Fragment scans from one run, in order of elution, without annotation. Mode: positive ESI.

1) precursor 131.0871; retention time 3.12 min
115.1529	57
124.7573	100
124.7644	100

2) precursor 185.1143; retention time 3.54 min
103.0119	62
103.9811	35
116.9661	100

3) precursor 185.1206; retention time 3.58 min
118.0401	28
150.9386	100

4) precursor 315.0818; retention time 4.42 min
110.0714	72
116.0611	64
118.0470	100
129.9824	60
155.0787	76
175.0447	92
201.0801	74
213.0790	99
213.1068	91
305.0745	55

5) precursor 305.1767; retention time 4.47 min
105.0655	55
113.9430	73
118.0194	79
132.0470	53
135.0784	73
144.0739	100
199.1036	58
206.9401	56
221.8734	67
235.0429	88

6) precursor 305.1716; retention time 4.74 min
106.0704	73
119.0843	71
148.0035	100
161.0593	43
164.0391	73
261.1231	62
279.0210	48

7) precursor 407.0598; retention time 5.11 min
143.0618	64
150.0971	100
198.1190	49
213.0419	51
226.1510	38
260.0262	58
297.0083	58
329.0339	74
351.0253	48
351.0610	65

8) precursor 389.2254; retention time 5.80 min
101.0680	52
101.0744	79
101.0808	56
155.0787	60
215.1049	81
267.0681	79
284.8864	79
295.2705	67
298.2025	85
321.0530	100

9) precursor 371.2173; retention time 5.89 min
107.0407	100
109.0742	87
123.1170	76
193.0297	85
203.1116	76
213.0234	97
261.1745	83
266.9851	79
293.0701	87
327.1702	77

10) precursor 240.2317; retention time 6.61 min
105.0655	80
108.0551	69
117.0760	62
120.0288	60
138.0770	100
149.0795	65
153.0527	72
175.0447	60
190.0587	60
205.0805	63

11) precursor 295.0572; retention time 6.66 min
107.1130	88
121.1167	100
137.0714	66
159.1306	23
165.0656	80
285.0258	72

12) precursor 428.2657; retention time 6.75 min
171.1176	85
173.1341	83
178.1168	82
201.1161	78
250.1767	65
273.1010	100
285.1759	71
363.0255	71
411.6892	74
425.3052	91

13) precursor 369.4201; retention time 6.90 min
109.0344	21
157.0623	97
158.0668	90
191.9635	100
215.1328	24
223.1429	64
330.9838	100
363.0377	79

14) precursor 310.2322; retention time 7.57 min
123.1663	40
126.9733	95
156.1007	100
244.0764	52
247.1222	58

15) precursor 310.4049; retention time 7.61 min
105.0720	85
122.9690	80
139.1538	100
174.9019	81

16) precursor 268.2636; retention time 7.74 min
121.0678	66
136.0397	71
139.9115	29
154.9759	73
156.9430	24
185.0661	61
227.1646	78
240.0547	100

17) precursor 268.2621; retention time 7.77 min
107.0867	76
130.9473	38
133.1074	12
136.0694	74
145.0590	88
145.9477	64
199.0588	66
258.0533	100

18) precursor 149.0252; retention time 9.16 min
98.8393	100

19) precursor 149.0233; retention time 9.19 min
100.8383	100

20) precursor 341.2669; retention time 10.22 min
116.9730	100
161.9714	82
174.8599	56
186.2343	55
227.0210	82
240.2417	63
281.0510	66
296.3519	74

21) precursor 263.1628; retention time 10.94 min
145.9937	49
147.0778	57
149.0562	54
150.0426	73
155.9896	66
156.9827	100
161.0512	81
161.0673	81
161.0996	71
175.1372	67

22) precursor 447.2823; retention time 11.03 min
97.0729	100
97.0792	77
107.0802	73
171.1509	73
177.1011	76
187.0412	80
223.0006	88
225.1588	87
236.1054	77
236.1152	76

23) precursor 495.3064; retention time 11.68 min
120.0636	83
140.1445	97
183.0584	100
183.1529	75
197.0834	97
209.0836	87
211.0628	93
227.0880	83
229.0639	75
269.1793	97

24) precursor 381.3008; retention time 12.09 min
135.0341	60
137.1234	67
157.0862	99
157.1021	100
158.9864	70
183.0326	74
195.1089	57
252.1697	54
281.0510	54

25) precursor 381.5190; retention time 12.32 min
121.1027	100
131.0054	52
150.8606	63
158.9784	69
220.2021	15
223.0101	30
314.8020	27
341.0658	21

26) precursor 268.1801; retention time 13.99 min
110.8323	50
227.3943	100
227.4039	100
227.4135	100

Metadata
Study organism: Fungi
MS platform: micrOTOF
Preparation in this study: Crude extracts of fungal pure cultures analysed by UPLC-HR-ESI-MS/MS on a micrOTOF instrument.
Material: crude extract of pure culture
Method: UPLC-HR-ESI-MS/MS micrOTOF
Setting: root endosphere of plants, Europe
Project: Metabolomics-based chemotaxonomy of root endophytic fungi - UPLC-HR-ESI-MS/MS dataset
Accession: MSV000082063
